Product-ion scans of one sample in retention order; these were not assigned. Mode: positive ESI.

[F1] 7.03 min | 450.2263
125.095	1
139.975	9
141.971	1
191.064	1
193.084	1
209.074	1
355.221	9
356.226	2
372.249	27
373.246	8
374.244	2
422.244	1
450.226	100

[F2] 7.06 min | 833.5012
256.819	8
428.244	100
429.248	11
430.238	5
472.213	11
530.168	6

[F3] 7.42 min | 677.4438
121.061	6
197.073	5
253.112	6
256.818	11
295.149	7
323.148	5
677.450	100

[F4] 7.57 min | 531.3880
101.061	1
111.081	1
197.078	2
205.119	1
209.077	2
297.128	2
531.386	100

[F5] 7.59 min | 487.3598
80.949	2
121.064	1
123.043	2
138.906	2
140.904	2
198.860	2
254.826	1
263.046	8
319.111	11
320.112	3
375.174	23
376.180	5
431.234	2
484.471	1
487.360	100

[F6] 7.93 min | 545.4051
123.044	2
138.906	4
196.866	6
198.862	2
254.820	4
256.819	3
403.212	2
545.403	100

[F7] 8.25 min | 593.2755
123.041	2
124.086	2
139.071	2
179.066	2
181.082	2
197.078	2
198.862	2
237.110	2
253.101	2
295.148	2
311.148	2
431.190	2
460.219	2
461.236	2
493.252	2
505.236	3
506.234	1
533.253	21
534.257	8
535.264	2
564.231	1
590.396	2
591.456	2
593.276	100

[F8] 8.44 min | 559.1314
123.042	3
137.060	3
138.906	2
181.082	1
193.083	1
197.079	1
209.079	2
225.064	1
226.048	1
237.111	1
256.816	1
267.126	1
286.009	1
299.068	1
311.151	1
559.131	100

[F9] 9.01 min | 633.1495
80.950	1
123.041	2
153.054	1
163.075	1
175.034	1
181.083	2
184.891	1
195.099	1
196.865	1
197.080	2
217.123	1
223.063	2
223.096	1
225.042	1
227.063	1
237.108	1
242.848	1
251.125	1
271.116	1
277.104	1
287.008	1
293.135	1
295.111	1
299.064	1
300.076	1
300.804	1
301.059	1
307.156	1
349.200	1
351.177	1
356.067	1
357.069	3
360.032	1
369.184	1
631.499	1
633.149	100

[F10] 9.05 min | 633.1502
95.049	5
123.040	7
137.056	5
140.903	5
179.106	5
184.893	5
193.083	7
195.101	5
197.079	11
198.866	6
205.082	4
209.082	5
235.126	5
237.107	10
242.845	7
251.089	5
251.124	5
254.824	5
256.824	7
265.102	5
267.120	7
271.115	5
295.121	6
337.158	6
349.170	4
631.487	8
633.150	100

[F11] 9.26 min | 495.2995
80.949	2
82.948	2
121.062	3
123.041	12
137.056	3
163.074	2
165.050	4
177.087	3
179.068	4
179.105	3
181.084	4
183.062	2
191.106	2
193.082	3
195.066	2
195.100	3
211.096	2
223.093	2
237.109	5
253.104	2
265.107	2
267.116	4
277.138	2
279.115	2
291.156	2
295.153	2
299.120	2
309.133	2
309.166	4
311.148	2
367.168	3
437.206	2
493.231	7
493.277	3
493.368	2
495.300	100

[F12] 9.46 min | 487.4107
80.946	10
123.041	14
123.080	7
125.052	6
158.965	7
163.071	7
184.889	6
196.864	15
197.079	8
207.103	6
209.077	10
211.091	5
223.094	9
237.113	9
242.849	7
279.121	6
320.144	6
375.213	20
376.206	8
485.354	6
485.396	19
487.412	100

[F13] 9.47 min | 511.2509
123.040	28
137.057	8
138.902	7
177.088	8
179.068	9
181.045	7
181.082	13
184.888	17
193.083	15
195.102	9
197.080	17
209.076	13
212.092	6
221.116	13
223.095	8
235.123	7
237.109	18
239.084	8
242.847	17
251.090	16
251.127	20
256.262	46
263.125	6
265.108	6
266.113	6
279.122	7
283.263	37
284.265	10
293.132	6
295.155	6
307.117	7
307.147	11
331.190	6
337.159	10
509.315	100
511.248	7

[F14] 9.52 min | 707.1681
123.041	3
137.056	2
165.051	1
179.066	1
181.082	1
191.150	1
193.079	1
195.098	1
197.075	1
198.861	1
205.085	1
224.060	1
231.060	1
235.124	1
237.110	2
239.094	1
251.124	1
254.819	1
256.816	1
265.102	1
269.133	1
278.147	1
295.147	1
311.146	1
323.145	1
349.159	1
355.077	1
358.069	1
361.027	1
362.025	1
367.176	1
399.212	1
705.387	1
705.479	1
705.537	1
707.169	100

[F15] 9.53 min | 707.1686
121.102	2
123.040	6
137.056	2
165.051	2
171.065	2
181.084	2
193.083	2
195.101	2
196.867	3
197.076	2
206.086	1
206.896	2
208.888	2
209.077	2
221.112	2
237.111	6
239.085	2
251.123	2
253.103	3
256.818	4
264.849	2
271.114	2
295.108	2
295.153	2
309.126	2
351.174	3
352.176	2
357.067	3
367.176	3
381.192	2
383.178	2
405.190	2
421.219	2
704.550	2
705.462	2
707.167	100

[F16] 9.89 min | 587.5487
80.948	2
123.043	6
124.047	2
137.057	6
153.051	2
177.090	1
179.065	2
181.082	3
193.083	2
195.099	2
197.077	2
198.861	2
206.895	1
209.077	3
211.095	2
216.919	2
223.094	2
225.072	1
237.109	3
251.093	2
251.124	3
253.105	2
255.119	1
283.115	2
297.130	2
311.183	2
327.139	2
339.140	2
339.183	1
345.150	2
527.441	2
529.460	5
530.466	1
585.283	2
585.480	8
587.549	100

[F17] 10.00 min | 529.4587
80.950	5
121.062	5
123.042	11
137.062	7
137.096	3
164.081	5
179.066	5
179.101	3
181.084	5
191.027	3
193.082	3
195.097	3
197.080	6
208.104	3
208.891	3
209.077	9
210.081	3
211.095	7
216.927	3
221.076	3
223.092	6
235.129	4
236.131	3
237.111	9
239.092	4
249.106	3
251.089	3
251.125	8
253.113	3
267.124	3
269.139	3
283.117	3
295.149	4
341.157	4
527.442	17
529.460	100

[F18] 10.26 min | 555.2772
123.042	100
137.058	31
138.905	18
163.073	22
165.053	25
177.086	19
179.065	45
181.047	16
181.083	52
193.083	51
195.097	52
197.076	58
209.078	36
211.093	19
221.113	24
235.128	21
237.109	57
239.122	19
251.126	30
253.104	35
253.138	25
267.122	29
279.119	22
295.151	62
297.130	28
309.169	17
311.148	37
323.146	24
337.160	16
349.161	17
349.199	19
367.169	23
425.212	16
437.190	18
553.283	69
555.272	43

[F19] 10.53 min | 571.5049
80.948	2
123.041	9
132.987	2
137.056	5
165.050	2
179.107	2
181.083	5
193.083	2
195.100	3
196.867	2
197.076	4
198.861	2
209.077	4
211.092	2
221.116	2
223.093	3
235.130	2
237.109	11
249.108	3
251.084	2
251.128	2
253.106	3
265.104	2
267.121	2
293.140	2
307.151	2
311.141	3
323.143	2
327.145	2
341.155	2
367.173	2
568.558	3
569.254	2
569.297	3
569.485	4
571.506	100

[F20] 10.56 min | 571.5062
80.948	7
121.062	7
123.041	26
125.023	7
137.057	8
164.080	6
179.069	7
181.083	12
193.082	10
194.087	6
195.097	14
197.078	23
207.098	6
209.079	6
211.092	9
221.113	7
223.091	7
237.109	9
251.122	11
253.102	12
265.105	8
267.120	13
281.135	6
293.132	7
295.151	11
309.128	6
309.164	7
311.147	14
323.149	6
325.162	11
337.157	6
381.190	6
568.566	6
569.298	15
569.490	24
571.505	100

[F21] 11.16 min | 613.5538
80.950	6
123.041	26
137.056	7
147.001	5
177.085	5
179.070	9
179.105	7
181.084	15
195.099	10
197.078	8
211.094	5
216.922	18
218.920	7
221.113	6
223.093	8
226.948	6
235.133	6
237.109	21
251.124	11
253.105	5
253.140	6
265.138	6
277.142	9
293.135	10
295.154	8
309.134	5
309.164	6
311.145	16
323.145	7
327.139	6
351.177	9
367.171	8
369.181	6
611.312	9
611.338	11
613.551	100

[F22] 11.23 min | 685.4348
683.595	1
685.435	100

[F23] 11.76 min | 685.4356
123.040	9
137.059	3
158.965	4
164.081	3
177.088	5
181.084	2
193.081	4
195.100	5
197.079	7
209.078	5
211.097	4
216.920	12
218.918	3
223.090	4
226.951	8
237.108	7
239.090	3
251.124	2
253.105	5
265.104	3
267.120	3
269.134	3
277.142	3
293.135	3
293.167	3
295.150	4
307.151	3
311.145	4
323.148	4
381.188	4
383.199	3
397.180	3
683.326	3
683.365	3
683.632	12
685.436	100

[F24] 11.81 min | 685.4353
90.976	3
103.012	2
123.042	7
137.057	6
158.965	4
175.035	2
179.068	4
181.083	6
191.027	2
193.083	4
195.100	5
197.077	3
209.078	5
216.922	13
218.918	5
221.114	3
226.950	10
237.109	6
251.125	5
253.104	6
265.102	3
267.118	4
271.107	3
295.112	3
295.148	4
309.125	2
311.146	3
323.146	8
329.161	2
352.900	4
367.172	3
381.190	3
385.178	4
683.333	4
683.631	17
685.438	100

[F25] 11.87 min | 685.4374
123.041	8
137.056	6
151.073	4
158.963	9
165.085	4
179.066	4
181.084	4
193.084	5
195.097	5
197.077	7
209.078	8
216.922	11
218.921	3
223.093	3
225.072	3
226.952	13
237.107	8
251.127	7
253.103	5
265.141	3
267.119	3
271.114	4
293.136	3
295.152	4
307.155	5
309.169	3
311.144	7
323.142	5
337.157	3
349.161	3
365.159	4
381.193	3
683.324	4
683.369	4
683.631	29
685.435	100

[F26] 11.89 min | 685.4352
90.976	3
122.034	2
123.041	15
137.054	4
158.963	7
175.035	3
177.089	3
179.067	4
181.086	4
193.082	6
195.099	6
197.079	4
209.077	7
216.923	11
218.921	5
221.113	5
226.952	17
237.110	10
251.124	2
253.101	4
255.120	2
265.105	3
267.120	5
293.132	3
295.150	4
307.150	3
309.165	3
311.144	4
323.146	5
351.176	3
367.177	9
369.181	4
381.181	3
683.338	4
683.630	18
685.436	100

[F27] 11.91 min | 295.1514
82.948	6
90.976	89
123.042	24
123.077	6
158.964	25
179.067	100
179.103	13
180.071	7
181.080	11
193.084	5
195.100	36
219.099	6
221.112	15
223.091	5
226.952	7
235.094	54
235.129	11
236.093	19
236.132	7
237.110	91
238.112	16
254.285	10
263.124	5
293.140	21
293.166	17
295.149	29

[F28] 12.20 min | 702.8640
90.977	5
158.964	20
226.951	100
227.954	3
228.955	1
294.939	5
362.926	16
430.913	6

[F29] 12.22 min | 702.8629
90.977	8
158.964	22
181.082	3
197.077	3
200.949	3
226.951	100
227.952	2
228.956	2
280.895	6
282.893	4
291.905	2
292.925	2
294.861	2
294.941	2
362.927	12
363.923	3
430.915	6
432.863	2
499.825	2

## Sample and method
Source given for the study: fish gut microbiome
Instrument: maXis
Method: maXis LC-MS/MS
Material: gut microbiome culture with seaweed
Dataset: Seaweed Digestion Cultures
MassIVE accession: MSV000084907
